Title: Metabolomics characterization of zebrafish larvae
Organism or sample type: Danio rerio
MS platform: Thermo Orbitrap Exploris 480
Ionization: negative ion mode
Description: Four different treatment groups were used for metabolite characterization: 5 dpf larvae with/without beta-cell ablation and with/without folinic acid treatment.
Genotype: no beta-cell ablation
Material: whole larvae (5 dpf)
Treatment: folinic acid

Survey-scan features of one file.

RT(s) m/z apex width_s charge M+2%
569 731.012 1.0e5 5 - -
569 442.992 1.0e5 9 - -
569 168.028 1.0e5 12 - -
569 236.065 9.8e4 7 - -
569 431.052 9.8e4 7 - -
569 664.983 9.5e4 5 - -
569 716.996 9.2e4 7 - -
569 166.994 8.6e4 12 - -
569 273.992 8.2e4 6 - -
569 364.961 7.9e4 9 - -
569 426.982 7.5e4 8 - -
569 335.034 7.4e4 9 - -
569 452.014 7.4e4 5 - -
569 129.006 7.3e4 12 - -
569 650.968 7.1e4 7 - -
569 509.022 7.0e4 7 - -
569 590.967 6.6e4 5 - -
569 576.952 6.0e4 9 - -
569 467.988 5.9e4 5 - -
569 428.977 5.7e4 12 - -
569 524.996 5.6e4 9 - -
569 732.971 5.2e4 9 - -
569 687.007 4.9e4 7 - -
570 265.075 2.2e5 11 - -
570 98.025 1.9e5 3 - -
570 282.958 1.5e5 4 - -
570 605.004 9.6e4 7 - -
570 292.002 9.5e4 5 - -
570 385.985 9.5e4 7 - -
570 620.978 8.6e4 5 - -
570 413.003 7.9e4 7 - -
570 574.994 6.4e4 7 - -
570 656.997 5.1e4 4 - -
570 380.935 5.0e4 14 - -
570 191.989 5.0e4 10 - -
570 120.032 2.5e5 17 - -
570 492.991 6.9e4 7 - -
571 128.005 2.6e5 12 - -
571 262.976 1.5e5 9 - -
571 344.979 1.3e5 9 - -
571 146.035 5.4e4 20 - -
572 99.006 3.6e5 9 - -
572 106.986 3.5e5 12 - -
572 141.024 1.9e5 6 - -
572 119.017 1.2e5 9 - -
572 253.031 7.2e4 10 - -
572 141.027 7.0e4 6 - -
572 355.995 5.5e4 8 - -
572 221.031 1.9e5 6 - -
572 267.046 1.7e5 11 - -
572 410.987 9.8e4 7 - -
572 251.059 6.8e4 16 - -
572 135.042 6.4e4 15 - -
575 171.027 2.9e5 12 - -
575 346.974 7.5e4 13 - -
575 164.957 6.7e4 17 - -
575 222.050 6.0e4 8 - -
576 109.041 8.5e4 7 - -
576 165.023 7.7e4 10 - -
576 84.991 6.0e4 17 - -
576 312.095 5.1e4 5 - -
578 85.004 5.5e5 9 - -
578 134.047 1.9e5 8 - -
578 202.091 5.9e4 7 - -
579 106.041 1.3e5 8 - -
579 229.069 4.9e4 9 - -
580 112.986 4.7e5 19 - -
581 96.970 4.9e5 9 - -
581 106.986 6.2e4 3 - -
582 85.004 5.6e5 8 - -
582 194.947 5.8e4 32 - -
582 201.017 5.5e4 25 - -
587 120.032 1.9e5 5 - -
589 156.998 6.0e4 19 - -
591 85.004 5.6e5 15 - -
591 124.002 3.8e5 11 - -
591 116.929 2.2e5 11 - -
591 119.035 2.2e5 5 - -
591 75.009 1.8e5 5 - -
591 83.025 1.8e5 12 - -
591 72.993 5.5e4 3 - -
595 98.025 1.2e5 35 - -
595 75.009 1.1e5 4 - -
595 88.004 1.1e5 4 - -
595 89.024 1.1e5 12 - -
595 96.970 5.7e5 7 - -
596 133.014 1.1e5 16 - -
599 94.981 1.1e5 29 - -
600 124.002 2.7e5 25 - -
600 119.035 2.4e5 11 - -
600 83.025 1.5e5 9 - -
602 75.009 1.3e5 7 - -
603 96.970 4.8e5 6 - -
604 112.986 2.4e5 11 - -
605 85.004 4.6e5 11 - -
606 88.004 1.9e5 21 - -
606 75.009 1.6e5 5 - -
606 89.024 1.1e5 4 - -
606 84.009 6.8e4 4 - -
606 202.066 6.0e4 15 - -
